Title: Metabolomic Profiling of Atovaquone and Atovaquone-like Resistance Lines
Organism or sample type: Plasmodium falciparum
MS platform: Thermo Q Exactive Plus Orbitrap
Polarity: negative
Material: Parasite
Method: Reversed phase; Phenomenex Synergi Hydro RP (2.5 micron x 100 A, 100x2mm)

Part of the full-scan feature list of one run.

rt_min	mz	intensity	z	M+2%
0.29	208.935	3.0e6	-	-
0.29	87.045	2.5e6	-	-
0.29	310.902	1.9e6	-	-
0.29	89.024	1.8e6	-	-
0.29	172.958	1.5e6	-	-
0.29	210.932	1.2e6	-	-
0.29	286.912	7.3e5	-	-
0.29	232.979	5.6e5	-	-
0.29	370.869	5.2e5	1	18
0.29	292.892	3.8e5	-	-
0.29	292.946	3.4e5	-	-
0.30	232.925	1.7e6	-	-
0.30	311.902	3.5e5	1	12
0.39	168.053	3.4e5	1	-
0.59	96.970	1.5e6	-	-
0.59	208.931	5.2e5	1	31
0.81	201.025	6.1e5	1	16
0.85	314.979	5.9e5	1	-
0.86	171.027	8.7e5	-	-
0.86	127.001	4.9e5	-	-
0.89	223.020	4.1e6	1	1
0.90	305.023	2.8e6	1	1
0.90	387.026	1.3e6	1	2
0.90	403.000	3.7e5	1	7
0.91	141.017	2.9e7	1	-
0.91	156.991	1.1e6	-	-
0.91	469.029	5.3e5	1	3
0.91	320.997	5.3e5	1	7
0.93	178.973	5.2e5	1	-
0.94	116.972	8.5e5	1	35
0.94	134.047	8.0e5	1	-
0.94	95.025	6.0e5	1	-
1.04	150.042	5.5e5	-	-
1.14	268.942	3.2e5	1	4
1.20	134.865	7.1e5	-	-
1.35	134.865	1.0e6	-	-
1.50	232.975	3.4e6	1	-
1.50	134.865	2.2e6	-	-
1.50	132.868	2.0e6	-	-
1.50	208.931	6.8e5	1	27
1.50	136.863	6.0e5	-	-
1.50	160.842	4.5e5	1	93
1.61	136.863	3.8e5	-	-
1.73	136.863	3.3e5	-	-
2.27	134.865	1.6e6	-	-
2.27	136.863	3.6e5	-	-
2.36	134.865	1.5e6	-	-
2.69	134.865	1.3e6	-	-
2.83	202.965	3.9e5	1	-
2.83	201.038	3.3e5	-	-
2.84	89.024	9.1e6	1	-
2.84	128.035	1.1e6	-	-
2.84	146.983	5.5e5	-	-
2.84	136.863	3.4e5	-	-
2.84	87.009	3.4e5	1	11
2.99	134.865	1.2e6	-	-
3.12	134.865	1.2e6	-	-
3.25	134.865	1.1e6	-	-
3.38	134.865	1.1e6	-	-
3.51	134.865	1.0e6	-	-
3.65	87.045	4.9e6	-	-
3.65	171.027	1.2e6	-	-
3.65	134.865	1.1e6	-	-
4.82	158.119	6.2e5	1	-
6.17	151.061	1.8e6	-	-
6.17	116.929	8.9e5	-	-
6.27	154.928	3.7e5	-	-
6.28	96.970	4.2e6	-	-
6.29	174.947	4.0e5	-	-
6.30	194.946	4.6e5	-	-
6.31	178.973	9.7e5	1	1
6.74	87.045	4.4e6	-	-
6.74	211.010	9.4e5	-	-
6.74	157.123	6.4e5	-	-
7.03	134.865	5.4e5	-	-
7.03	304.230	4.8e5	1	-
7.03	143.108	3.2e5	-	-
7.06	96.970	3.3e6	-	-
7.06	172.098	1.0e6	1	-
7.06	232.119	6.0e5	1	-
7.06	208.074	3.6e5	1	-
7.06	204.124	3.4e5	1	-
7.11	310.202	1.6e6	1	-
7.11	172.134	5.6e5	1	-
7.12	345.276	5.6e5	1	-
7.13	346.092	4.4e5	1	37
7.14	321.231	1.2e6	1	33
7.14	272.089	4.9e5	1	-
7.17	164.889	2.0e6	-	-
7.17	162.888	1.5e6	-	-
7.17	158.890	1.3e6	-	-
7.17	160.892	6.2e5	-	-
7.17	159.894	5.9e5	-	-
7.17	211.074	5.8e5	-	-
7.17	156.895	5.4e5	-	-
7.17	164.895	3.6e5	-	-
7.18	161.889	1.3e6	-	-
7.18	163.890	8.4e5	-	-
7.18	166.891	8.2e5	-	-
7.18	160.889	8.1e5	-	-
